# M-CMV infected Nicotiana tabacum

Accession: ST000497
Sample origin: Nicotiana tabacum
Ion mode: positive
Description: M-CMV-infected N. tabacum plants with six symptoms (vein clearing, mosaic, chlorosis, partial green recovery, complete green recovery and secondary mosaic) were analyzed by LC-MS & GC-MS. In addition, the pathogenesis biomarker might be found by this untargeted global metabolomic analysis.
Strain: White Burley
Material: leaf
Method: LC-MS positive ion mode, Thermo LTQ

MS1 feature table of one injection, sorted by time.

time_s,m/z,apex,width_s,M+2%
350,886.8,4.8e4,3,-
350,924.9,2.2e4,12,-
350,548.4,1.9e4,3,-
350,688.4,1.8e4,4,-
350,846.7,2.2e4,15,-
350,672.3,1.8e4,5,-
351,912.2,6.1e4,6,-
351,95.5,7.7e4,8,-
351,360.3,3.3e4,5,-
351,832.6,2.1e4,9,-
351,408.3,1.8e4,2,-
351,920.7,1.5e4,15,-
351,662.7,1.5e4,3,-
352,815.1,5.7e4,6,-
352,366.5,4.2e4,3,-
352,775.2,2.5e4,4,-
352,925.8,2.3e4,3,-
352,295.8,2.3e4,8,-
352,742.5,2.0e4,6,-
352,949.7,1.9e4,7,-
352,361.4,1.5e4,5,-
352,388.4,1.5e4,4,-
352,429.5,7.7e4,3,-
352,813.7,4.8e4,3,-
352,906.4,4.5e4,6,-
352,649.9,2.9e4,5,-
352,714.6,2.4e4,3,-
352,741.9,1.9e4,5,-
352,923.9,1.9e4,4,-
352,469.7,1.5e4,3,-
353,770.5,4.7e4,5,-
353,765.9,3.3e4,6,-
353,908.8,3.3e4,15,-
353,951.8,2.8e4,3,-
353,800.8,2.4e4,3,-
353,972.9,1.4e4,4,-
353,740.6,1.9e4,4,-
353,645.5,1.6e4,4,-
353,963.0,1.5e4,9,-
354,159.0,4.9e4,36,-
